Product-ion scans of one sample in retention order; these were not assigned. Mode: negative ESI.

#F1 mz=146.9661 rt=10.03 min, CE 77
#m/z	intensità
45.9936	4
61.9885	100

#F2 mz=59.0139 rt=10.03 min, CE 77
#m/z	intensità
59.0140	100

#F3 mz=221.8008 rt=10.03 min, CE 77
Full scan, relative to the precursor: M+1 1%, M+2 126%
#m/z	intensità
123.9023	100
130.1234	2
221.8009	11

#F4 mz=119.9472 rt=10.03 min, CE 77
#m/z	intensità
44.7997	6
61.9885	100

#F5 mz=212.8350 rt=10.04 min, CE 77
#m/z	intensità
114.9362	100
123.9025	31

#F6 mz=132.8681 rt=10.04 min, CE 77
#m/z	intensità
132.8336	1
132.8681	100

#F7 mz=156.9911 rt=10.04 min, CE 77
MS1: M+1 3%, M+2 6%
#m/z	intensità
41.3045	5
47.5423	4
59.0139	100
63.6788	5
68.9045	4
112.9223	7

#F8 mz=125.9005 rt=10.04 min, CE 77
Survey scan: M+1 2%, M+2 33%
#m/z	intensità
49.0549	1
55.0095	1
55.1558	1
76.1321	1
100.6286	1
125.9000	100

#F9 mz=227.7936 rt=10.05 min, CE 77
#m/z	intensità
51.6136	13
75.3429	14
75.4881	13
125.9000	86
127.8979	100
163.4941	14
227.7946	20

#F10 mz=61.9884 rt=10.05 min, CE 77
#m/z	intensità
45.9936	6
61.9885	100

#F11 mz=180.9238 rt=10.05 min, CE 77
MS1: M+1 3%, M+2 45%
#m/z	intensità
41.0146	13
72.9968	3
83.0252	100
112.9230	10
145.1217	3
180.9240	14

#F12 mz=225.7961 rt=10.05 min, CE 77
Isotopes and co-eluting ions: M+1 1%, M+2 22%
#m/z	intensità
56.0084	3
123.9024	23
125.9002	100
127.8976	26
184.8512	3
213.1428	3
225.7970	22

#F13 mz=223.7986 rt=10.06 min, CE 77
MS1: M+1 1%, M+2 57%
#m/z	intensità
123.9023	100
125.9001	96
157.1460	2
223.7987	35

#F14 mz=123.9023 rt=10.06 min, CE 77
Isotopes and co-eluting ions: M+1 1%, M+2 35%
#m/z	intensità
81.9318	1
115.0079	1
123.9024	100

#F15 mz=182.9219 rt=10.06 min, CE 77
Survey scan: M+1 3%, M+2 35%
#m/z	intensità
83.0252	100
114.9205	11
142.9535	3
182.9214	20

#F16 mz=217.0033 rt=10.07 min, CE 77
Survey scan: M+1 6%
#m/z	intensità
59.0139	100
116.9349	19
174.9929	30
189.1017	7
217.0023	10

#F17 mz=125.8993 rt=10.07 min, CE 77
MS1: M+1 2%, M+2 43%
#m/z	intensità
41.2393	1
86.8072	1
93.2823	1
125.9001	100

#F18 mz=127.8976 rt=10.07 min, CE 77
#m/z	intensità
42.6839	7
45.7570	8
47.2747	7
62.9881	7
127.8976	100

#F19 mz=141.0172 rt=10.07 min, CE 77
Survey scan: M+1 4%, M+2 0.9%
#m/z	intensità
59.0140	100

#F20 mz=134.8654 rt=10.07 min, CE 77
#m/z	intensità
134.8657	100
134.8928	1
135.0450	1

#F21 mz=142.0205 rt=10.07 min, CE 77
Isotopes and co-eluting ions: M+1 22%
#m/z	intensità
52.0751	5
59.0140	100
60.0173	97
90.0381	5

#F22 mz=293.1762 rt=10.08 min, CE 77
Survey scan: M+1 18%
#m/z	intensità
220.1473	54
221.1553	100
236.1059	58
274.8816	26

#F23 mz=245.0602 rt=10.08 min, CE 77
#m/z	intensità
59.0143	34
61.9886	60
66.0679	17
160.0824	100

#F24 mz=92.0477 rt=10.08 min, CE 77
#m/z	intensità
42.0834	14
43.6695	11
44.5957	13
62.3119	10
65.0146	20
68.8449	12
92.0478	100

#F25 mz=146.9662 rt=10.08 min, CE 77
#m/z	intensità
45.9936	4
61.9885	100

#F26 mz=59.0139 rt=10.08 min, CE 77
#m/z	intensità
44.5424	29
59.0139	100

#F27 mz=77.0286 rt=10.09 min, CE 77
#m/z	intensità
49.9585	13
52.6888	15
77.0286	100

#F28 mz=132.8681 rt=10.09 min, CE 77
#m/z	intensità
132.8475	1
132.8681	100

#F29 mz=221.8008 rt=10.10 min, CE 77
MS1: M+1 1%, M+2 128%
#m/z	intensità
123.9023	100
221.8011	18

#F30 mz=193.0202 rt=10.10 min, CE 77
#m/z	intensità
45.9936	4
61.9885	100
77.0291	3
108.0427	12
152.9496	3

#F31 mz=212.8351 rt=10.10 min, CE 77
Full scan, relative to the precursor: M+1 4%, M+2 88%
#m/z	intensità
114.9364	100
123.9024	26
165.2747	14
167.4911	15

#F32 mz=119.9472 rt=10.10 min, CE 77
#m/z	intensità
61.9885	100
65.9483	7
91.0634	8

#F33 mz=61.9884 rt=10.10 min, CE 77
#m/z	intensità
45.9936	6
61.9885	100

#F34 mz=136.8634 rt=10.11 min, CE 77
#m/z	intensità
124.1200	1
136.8631	100

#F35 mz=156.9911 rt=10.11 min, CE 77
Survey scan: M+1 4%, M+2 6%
#m/z	intensità
59.0140	100
83.2898	5
87.6086	5
112.9227	10
150.4293	5

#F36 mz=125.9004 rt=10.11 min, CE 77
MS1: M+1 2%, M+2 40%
#m/z	intensità
41.2102	1
44.9392	1
45.5225	1
52.7657	1
53.6666	1
58.1271	1
58.7107	1
78.3735	2
89.5034	1
125.9000	100

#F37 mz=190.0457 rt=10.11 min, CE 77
#m/z	intensità
45.8881	6
57.6038	5
68.0811	7
77.0287	29
96.3202	6
108.0426	100
148.2672	6

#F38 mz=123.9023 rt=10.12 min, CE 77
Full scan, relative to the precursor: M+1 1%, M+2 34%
#m/z	intensità
123.9023	100

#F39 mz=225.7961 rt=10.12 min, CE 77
#m/z	intensità
85.0443	3
123.9023	21
125.9000	100
127.8974	21
165.7966	3
173.0256	3
225.7959	15

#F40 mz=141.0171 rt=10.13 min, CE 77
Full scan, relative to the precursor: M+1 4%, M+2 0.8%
#m/z	intensità
59.0140	100

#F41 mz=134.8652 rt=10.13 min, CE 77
#m/z	intensità
62.0272	1
134.8656	100

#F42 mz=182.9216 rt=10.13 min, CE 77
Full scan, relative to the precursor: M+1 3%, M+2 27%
#m/z	intensità
64.0404	4
83.0253	100
95.0152	4
114.9206	13
182.9203	20

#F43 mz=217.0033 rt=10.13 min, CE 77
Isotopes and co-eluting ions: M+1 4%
#m/z	intensità
59.0140	100
114.9370	7
116.9353	16
174.9928	39

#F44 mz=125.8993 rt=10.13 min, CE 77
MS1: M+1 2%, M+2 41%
#m/z	intensità
44.6837	1
51.5131	1
58.9329	1
64.6642	1
125.9000	100

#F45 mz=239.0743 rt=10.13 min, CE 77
#m/z	intensità
55.5892	4
56.8626	4
66.6101	4
68.8222	4
77.0285	20
84.0026	4
108.0426	100
111.3888	4

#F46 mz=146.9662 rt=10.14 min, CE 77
#m/z	intensità
45.9936	4
61.9885	100

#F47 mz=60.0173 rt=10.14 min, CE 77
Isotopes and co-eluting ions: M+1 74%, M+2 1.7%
#m/z	intensità
60.0173	100

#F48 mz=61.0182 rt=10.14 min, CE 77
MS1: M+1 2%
#m/z	intensità
61.0182	100

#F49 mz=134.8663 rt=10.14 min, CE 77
#m/z	intensità
105.9304	1
134.8657	100

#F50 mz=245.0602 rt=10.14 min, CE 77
#m/z	intensità
60.8951	8
61.9884	52
128.0906	9
143.0570	10
160.0828	100
212.8818	8

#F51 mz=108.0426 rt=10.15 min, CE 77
#m/z	intensità
77.0287	100
108.0427	56

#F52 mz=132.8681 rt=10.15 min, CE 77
#m/z	intensità
132.8682	100

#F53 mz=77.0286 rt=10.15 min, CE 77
#m/z	intensità
44.9876	5
52.6184	5
56.9781	5
77.0287	100

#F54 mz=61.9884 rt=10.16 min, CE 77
#m/z	intensità
45.9936	7
61.9885	100

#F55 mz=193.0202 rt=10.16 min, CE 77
#m/z	intensità
45.9937	3
61.9885	100
77.0287	3
108.0427	11

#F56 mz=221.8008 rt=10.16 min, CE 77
#m/z	intensità
123.9023	100
221.8010	14

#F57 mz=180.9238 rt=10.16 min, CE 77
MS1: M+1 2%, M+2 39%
#m/z	intensità
41.0146	20
68.0017	5
83.0253	100
112.9224	11
169.8963	4
180.9236	24

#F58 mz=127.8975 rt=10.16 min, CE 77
#m/z	intensità
40.2453	7
48.8108	7
71.5885	7
112.1688	6
127.8976	100

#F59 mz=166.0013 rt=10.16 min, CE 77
#m/z	intensità
40.0094	12
66.0100	20
77.0287	22
108.0427	100
128.0745	11
131.9106	13

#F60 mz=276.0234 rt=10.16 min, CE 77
#m/z	intensità
53.9878	33
98.0636	51
168.9942	100
171.0088	86
184.8566	34
185.0247	61

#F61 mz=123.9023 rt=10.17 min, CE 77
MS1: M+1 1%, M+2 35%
#m/z	intensità
123.9023	100
124.0410	1
124.0517	1

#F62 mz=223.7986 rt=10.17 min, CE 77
#m/z	intensità
64.3818	2
73.1130	2
102.4081	2
123.9024	100
125.9002	96
127.7775	3
223.7988	30

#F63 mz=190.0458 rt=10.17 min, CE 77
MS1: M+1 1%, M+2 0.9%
#m/z	intensità
50.0877	2
51.5976	2
55.1528	3
62.6955	2
77.0286	31
93.6174	2
108.0427	100
138.0142	2
152.6503	2
153.4752	3

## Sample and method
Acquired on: Thermo Orbitrap Exploris 240
Preparation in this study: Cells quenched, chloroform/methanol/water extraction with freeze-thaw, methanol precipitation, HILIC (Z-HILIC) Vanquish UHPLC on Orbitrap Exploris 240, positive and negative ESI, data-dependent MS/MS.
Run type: pooled QC
Run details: material: Bacterial cells
Project: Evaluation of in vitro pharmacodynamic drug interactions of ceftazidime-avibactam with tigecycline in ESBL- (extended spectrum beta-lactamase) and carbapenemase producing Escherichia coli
